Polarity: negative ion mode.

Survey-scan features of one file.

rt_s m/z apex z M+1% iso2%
267 630.939 1.7e2 - - -
267 1006.027 1.7e2 - - -
267 478.434 1.6e2 - - -
267 446.367 1.6e2 - - -
267 1050.020 1.4e2 - - -
267 283.986 1.3e2 - - -
267 620.937 1.3e2 - - -
267 493.045 1.3e2 - - -
267 525.041 1.2e2 - - -
267 993.069 1.1e2 - - -
267 463.037 1.0e2 - - -
267 1153.921 8.4e1 1 103 105
267 448.564 8.3e1 - - -
267 981.042 6.9e1 - - -
267 995.072 5.8e1 - - -
267 541.986 5.0e1 - - -
267 475.041 4.2e1 - - -
268 509.043 4.2e2 1 24 23
268 534.968 2.7e2 1 23 -
268 571.964 2.1e2 1 49 -
268 982.046 1.8e2 - - -
268 984.040 1.5e2 - - -
268 464.059 1.5e2 - - -
268 609.124 1.3e2 - - -
268 447.820 7.5e1 - - -
268 1115.959 4.6e1 - - -
269 578.971 2.2e2 - - -
269 684.879 6.4e1 - - -
272 302.779 6.7e1 - - -
272 303.774 4.5e1 - - -
274 578.142 3.0e2 - - -
278 565.171 3.1e2 - - -
278 308.772 4.8e1 - - -
279 667.066 7.3e1 - - -
279 661.070 5.8e1 - - -
280 664.065 6.8e1 - - -
280 666.078 3.9e1 - - -
281 725.011 6.8e1 1 51 -
282 519.169 3.5e2 - - -
282 371.016 1.6e2 - - -
282 575.088 6.9e1 - - -
282 621.092 6.4e1 - - -
283 341.093 6.0e1 - - -
284 146.893 4.4e1 - - -
285 477.055 6.0e1 - - -
285 717.249 4.6e1 - - -
286 389.116 5.6e1 - - -
289 593.131 5.2e2 1 29 -
289 304.776 6.3e1 - - -
292 547.125 7.0e2 1 32 6
292 507.137 4.1e1 - - -
293 517.114 9.8e1 - - -
293 603.041 8.5e1 - - -
293 664.938 8.1e1 - - -
293 545.108 6.6e1 - - -
293 561.023 5.5e1 - - -
293 672.002 5.4e1 - - -
293 673.000 5.2e1 - - -
294 306.774 6.9e1 - - -
294 305.774 6.8e1 - - -
294 144.893 3.8e1 - - -
296 304.773 6.1e1 - - -
296 302.775 5.8e1 - - -
297 478.070 2.2e2 - - -
297 248.931 3.8e1 - - -
298 857.223 1.7e3 1 45 15
298 913.140 2.2e2 - - -
298 985.102 8.4e1 - - -
298 982.100 6.4e1 - - -
298 916.145 5.5e1 - - -
300 495.065 9.9e2 - - -
300 496.064 6.4e2 - - -
300 549.981 1.9e2 - - -
300 144.891 3.9e1 - - -
301 447.078 4.6e2 - - -
301 304.774 6.7e1 - - -
303 240.860 3.9e1 - - -
304 339.111 1.4e2 - - -
304 520.176 5.6e1 - - -
305 519.165 1.3e2 - - -
309 533.148 1.5e2 - - -
309 240.857 4.6e1 - - -
315 463.079 2.3e3 - - -
315 464.072 2.3e3 - - -
315 478.073 7.7e2 1 20 -
315 981.083 5.3e2 - - -
315 564.001 3.2e2 - - -
315 665.916 2.5e2 1 22 83
315 587.956 2.0e2 - - -
315 586.959 1.8e2 - - -
315 583.955 1.3e2 - - -
318 471.173 1.3e2 1 27 -
320 300.782 4.3e1 - - -
321 308.773 5.6e1 - - -
322 307.776 4.3e1 - - -
323 714.232 6.3e1 - - -
324 146.891 4.2e1 - - -
325 725.184 4.7e2 1 42 -
327 781.102 8.7e1 - - -
327 146.893 4.6e1 - - -
